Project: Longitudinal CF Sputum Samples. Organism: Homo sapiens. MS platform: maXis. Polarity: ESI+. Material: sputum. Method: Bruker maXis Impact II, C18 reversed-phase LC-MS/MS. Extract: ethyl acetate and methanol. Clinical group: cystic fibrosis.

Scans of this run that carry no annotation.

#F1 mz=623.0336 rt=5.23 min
strong (>30%): 393.972 455.988 477.990 540.007 558.019 623.034
medium (5-30%): 331.955 413.969 475.992 541.013

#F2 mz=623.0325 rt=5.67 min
strong (>30%): 477.988 540.007 558.019 623.033
medium (5-30%): 331.953 393.969 413.981 415.974 455.986 475.995

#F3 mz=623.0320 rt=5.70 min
strong (>30%): 455.985 477.992 540.008 558.013 623.030
medium (5-30%): 393.971 413.972 415.973 475.993 541.010

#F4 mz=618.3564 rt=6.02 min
strong (>30%): 477.990 540.004 558.017
medium (5-30%): 86.091 120.077 393.970 415.974 455.988 475.993 541.005

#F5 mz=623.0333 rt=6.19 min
strong (>30%): 477.993 540.006 558.021 623.031
medium (5-30%): 331.956 393.973 413.977 415.971 455.985 475.995

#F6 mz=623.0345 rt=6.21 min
strong (>30%): 477.990 540.007 558.016 623.034
medium (5-30%): 331.953 393.976 413.978 415.973 455.989 475.998

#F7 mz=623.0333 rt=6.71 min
strong (>30%): 475.991 540.006 623.034
medium (5-30%): 137.055 331.950 393.976 455.990 477.988 541.014 558.020

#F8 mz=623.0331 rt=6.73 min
strong (>30%): 477.990 540.007 623.032
medium (5-30%): 125.986 331.954 415.974 455.989 475.995 541.014 558.016

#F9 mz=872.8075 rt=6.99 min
strong (>30%): 101.068 187.143 215.138 284.124
medium (5-30%): 84.040 120.079 129.101 230.150 343.195 447.190

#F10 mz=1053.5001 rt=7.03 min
strong (>30%): 255.098 273.108 358.198 386.194 515.236 598.270 669.308 670.315
medium (5-30%): 512.250 659.317

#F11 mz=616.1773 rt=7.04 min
strong (>30%): 557.165 616.176
medium (5-30%): 123.037 558.165
weak (<5%): 137.053 295.152 498.147 556.172 559.168 614.176

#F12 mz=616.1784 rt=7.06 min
strong (>30%): 557.164 616.178
medium (5-30%): 123.038 558.166
weak (<5%): 197.075 498.150 555.168 559.170 614.176

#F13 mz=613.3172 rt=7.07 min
strong (>30%): 557.164
medium (5-30%): 555.165 558.165
weak (<5%): 267.123 498.146

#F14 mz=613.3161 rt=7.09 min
strong (>30%): 557.163 558.168
medium (5-30%): 123.038 137.056 181.079 237.111 295.151
weak (<5%): 195.104 323.149 555.169

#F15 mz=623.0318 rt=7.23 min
strong (>30%): 477.992 540.008 558.019 623.036
medium (5-30%): 331.954 393.973 413.980 415.971 455.985 475.991

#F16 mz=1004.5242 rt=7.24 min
strong (>30%): 101.067 136.074 187.144 215.137 283.131 284.128 343.198 447.189
medium (5-30%): 84.039 267.114

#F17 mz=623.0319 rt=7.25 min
strong (>30%): 393.971 477.991 540.007 558.018 623.033
medium (5-30%): 237.115 413.972 455.987 475.998 541.005

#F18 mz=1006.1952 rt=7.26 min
strong (>30%): 101.066 136.072 187.143 215.139 283.131 343.197 447.192
medium (5-30%): 267.117 284.123 419.200

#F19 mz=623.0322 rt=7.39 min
strong (>30%): 477.995 540.009 558.017 623.033
medium (5-30%): 331.955 393.970 413.984 415.975 455.993 475.992

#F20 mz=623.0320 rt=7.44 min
strong (>30%): 477.992 540.006 558.019 623.030
medium (5-30%): 351.956 393.968 413.979 415.975 455.985 475.996

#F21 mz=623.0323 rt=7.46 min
strong (>30%): 475.995 477.994 540.007 558.017 623.031
medium (5-30%): 393.972 413.978 415.976 455.990 541.009

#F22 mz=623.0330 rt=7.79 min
strong (>30%): 477.992 540.007 558.021 623.029
medium (5-30%): 353.958 393.971 413.977 455.989 475.996 541.014

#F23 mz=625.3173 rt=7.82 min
strong (>30%): 622.031
medium (5-30%): 393.970 476.000 540.006 558.011 623.032
weak (<5%): 351.966 541.012

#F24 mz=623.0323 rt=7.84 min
strong (>30%): 540.008 558.015 623.030
medium (5-30%): 331.955 393.976 415.965 455.989 475.997 477.993 541.006

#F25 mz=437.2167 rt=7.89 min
strong (>30%): 266.284
medium (5-30%): 155.008 267.289 284.296 364.263

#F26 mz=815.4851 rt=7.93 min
strong (>30%): 184.073 207.999 264.269
medium (5-30%): 138.054 168.064 186.074 204.086 274.092 282.280 366.144

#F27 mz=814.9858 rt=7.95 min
strong (>30%): 184.072 207.996 264.269
medium (5-30%): 123.036 138.054 168.062 204.085 265.274 274.093 605.549

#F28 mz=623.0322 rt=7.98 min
strong (>30%): 477.985 540.007 558.018 623.031
medium (5-30%): 123.036 331.953 415.975 455.988 475.996 541.014

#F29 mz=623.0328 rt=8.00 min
strong (>30%): 477.988 540.007 558.018 623.031
medium (5-30%): 123.038 393.971 413.975 415.975 455.985 475.995

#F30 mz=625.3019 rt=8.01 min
strong (>30%): 622.029
medium (5-30%): 393.971 475.993 477.991 540.007 558.015 623.030

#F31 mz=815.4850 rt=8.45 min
strong (>30%): 184.072
medium (5-30%): 138.052 168.065 185.075 207.998 264.269 274.092 341.299 366.142 630.621

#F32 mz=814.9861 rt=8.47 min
strong (>30%): 184.072
medium (5-30%): 123.039 138.054 168.063 204.086 207.996 264.270 274.090 341.306 605.545

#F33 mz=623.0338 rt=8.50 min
strong (>30%): 477.991 540.010 623.030
medium (5-30%): 123.040 237.105 393.971 455.988 475.993 541.005 558.014

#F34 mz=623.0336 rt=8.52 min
strong (>30%): 477.997 540.006 623.031
medium (5-30%): 123.038 331.957 413.974 415.980 455.987 475.993 558.019

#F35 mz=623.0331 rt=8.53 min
strong (>30%): 477.990 540.007 623.033
medium (5-30%): 123.039 331.947 413.978 415.973 455.987 475.996 558.013

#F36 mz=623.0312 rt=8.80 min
strong (>30%): 455.987 540.006 623.033
medium (5-30%): 269.936 323.150 393.972 413.975 475.994 477.989 558.021

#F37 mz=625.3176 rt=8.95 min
strong (>30%): 622.028
medium (5-30%): 415.971 540.005 623.030
weak (<5%): 123.039 455.991 477.997

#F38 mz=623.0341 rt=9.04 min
strong (>30%): 477.984 540.007 558.020 623.029
medium (5-30%): 123.039 393.974 413.979 415.974 455.995 475.993

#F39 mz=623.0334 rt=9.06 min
strong (>30%): 477.992 540.010 558.021 623.035
medium (5-30%): 104.103 351.963 393.970 413.981 415.979 475.997

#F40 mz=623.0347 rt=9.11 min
strong (>30%): 540.007 558.019 623.032
medium (5-30%): 331.956 393.971 413.976 455.990 475.992 477.993 541.005

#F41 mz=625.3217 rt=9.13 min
strong (>30%): 622.030
medium (5-30%): 123.039 209.078 393.973 455.988 475.991 477.982 540.007 623.032
weak (<5%): 331.953

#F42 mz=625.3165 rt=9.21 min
strong (>30%): 622.030
medium (5-30%): 123.039 475.996 477.992 540.008 623.032
weak (<5%): 323.147 351.960 393.973 455.991

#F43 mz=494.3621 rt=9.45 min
strong (>30%): 322.349 323.349
medium (5-30%): 123.040 155.008 193.081 235.130 324.355 340.358 341.364 420.329

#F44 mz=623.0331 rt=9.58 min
strong (>30%): 477.992 540.005 558.011 623.033
medium (5-30%): 104.103 393.970 413.982 455.995 475.997 541.005

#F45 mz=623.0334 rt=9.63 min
strong (>30%): 455.991 475.992 477.993 540.004 558.013 623.031
medium (5-30%): 181.083 209.077 413.975 415.973

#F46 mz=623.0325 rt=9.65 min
strong (>30%): 455.995 477.994 540.005 623.031
medium (5-30%): 104.103 137.055 181.086 393.973 475.995 558.019

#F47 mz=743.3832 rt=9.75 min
strong (>30%): 184.072
medium (5-30%): 123.036 181.081 237.114 325.161 339.291 381.186 385.277 605.554 606.549

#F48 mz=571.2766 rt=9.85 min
strong (>30%): 123.039 137.056 181.082 209.078
medium (5-30%): 97.061 123.077 179.067 184.072 193.083 237.109

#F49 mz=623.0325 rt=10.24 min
strong (>30%): 123.038 181.083 393.969 475.993 477.992 540.007 558.020 623.032
medium (5-30%): 237.111 415.978

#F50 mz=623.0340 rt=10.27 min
strong (>30%): 123.037 393.973 477.990 540.004 623.034
medium (5-30%): 113.060 209.077 455.992 475.991 558.017

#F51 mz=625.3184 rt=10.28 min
strong (>30%): 622.031
medium (5-30%): 123.040 197.078 393.970 477.987 540.006 558.017 623.030
weak (<5%): 455.995 475.991

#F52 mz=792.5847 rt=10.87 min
strong (>30%): 184.072 605.553
medium (5-30%): 185.075 352.288 606.559
weak (<5%): 86.091 123.039 265.250

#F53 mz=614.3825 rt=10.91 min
strong (>30%): 138.053 264.268
medium (5-30%): 123.038 126.052 144.063 184.069 204.086 265.274 282.282 520.500

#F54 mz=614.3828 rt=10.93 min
strong (>30%): 138.053 264.268
medium (5-30%): 123.041 168.064 181.082 204.087 252.267 265.269 282.280 520.512

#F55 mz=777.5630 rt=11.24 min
strong (>30%): 146.980 184.072 597.486
medium (5-30%): 361.274 387.292 575.505 576.511 598.487 721.477 722.481

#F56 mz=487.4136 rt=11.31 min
strong (>30%): 487.412
medium (5-30%): 123.041 181.085 183.062 485.398
weak (<5%): 123.074 163.110 223.092 235.126 237.108

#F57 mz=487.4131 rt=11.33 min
strong (>30%): 487.413
medium (5-30%): 123.037 137.055 138.060 163.073 179.102 195.098 197.079 209.078 485.396

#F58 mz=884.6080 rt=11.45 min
strong (>30%): 184.071 884.609
weak (<5%): 123.038 137.054 146.977 181.080 185.074 237.109 251.088 255.120

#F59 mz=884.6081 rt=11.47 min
strong (>30%): 184.072 884.607
medium (5-30%): 123.038 185.076 251.124
weak (<5%): 137.056 181.085 193.083 223.094 237.109

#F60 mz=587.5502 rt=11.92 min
strong (>30%): 587.548
medium (5-30%): 123.040 137.056 181.085 209.073 237.108 253.140 311.144 585.481
weak (<5%): 193.084

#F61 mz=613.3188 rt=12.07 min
strong (>30%): 123.040 137.055 181.083 193.083 237.109
medium (5-30%): 121.060 195.100 253.139 295.151 313.165

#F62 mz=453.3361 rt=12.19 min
strong (>30%): 187.036
medium (5-30%): 121.058 123.040 188.042 193.082 209.077 267.120 309.168 451.201 453.336

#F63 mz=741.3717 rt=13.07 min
strong (>30%): 184.072
medium (5-30%): 123.038 137.054 181.086 193.082 209.081 223.094 385.185 603.535
weak (<5%): 185.075

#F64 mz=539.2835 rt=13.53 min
strong (>30%): 282.280
medium (5-30%): 123.039 181.082 193.082 195.100 223.092 281.297 283.282 293.135 299.309

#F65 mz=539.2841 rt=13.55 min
strong (>30%): 282.280
medium (5-30%): 123.039 181.081 223.094 237.110 281.296 283.282 295.150 299.304 300.309

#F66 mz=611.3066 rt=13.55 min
strong (>30%): 121.061 123.039 181.081 193.079 209.077 237.111 295.149 311.145
medium (5-30%): 221.114 307.153

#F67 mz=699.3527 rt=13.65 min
strong (>30%): 123.038 184.073
medium (5-30%): 137.055 181.082 195.099 237.106 255.122 267.119 313.163 341.157

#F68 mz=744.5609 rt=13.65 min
strong (>30%): 184.072 603.536
medium (5-30%): 123.039 185.077 237.105 253.106 255.121 329.155 385.178 604.536

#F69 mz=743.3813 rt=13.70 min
strong (>30%): 123.037 184.071 603.535
medium (5-30%): 181.082 193.081 237.110 255.120 307.156 323.146 604.539

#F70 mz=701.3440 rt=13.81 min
strong (>30%): 184.073
medium (5-30%): 123.038 137.055 181.081 183.062 195.100 197.078 237.110 255.125 341.157

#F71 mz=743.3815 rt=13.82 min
strong (>30%): 184.073 603.537
medium (5-30%): 121.059 123.040 137.056 181.084 255.120 267.124 604.544 605.546

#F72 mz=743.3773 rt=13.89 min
strong (>30%): 123.039 184.071 603.537
medium (5-30%): 137.055 181.083 223.092 237.115 255.121 604.539 605.549

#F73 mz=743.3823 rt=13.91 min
strong (>30%): 123.038 184.072 603.534
medium (5-30%): 137.055 195.098 197.071 237.108 251.122 255.121 604.541

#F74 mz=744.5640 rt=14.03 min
strong (>30%): 184.072 603.539
medium (5-30%): 123.039 137.054 193.084 197.078 237.112 385.190 604.541 605.549
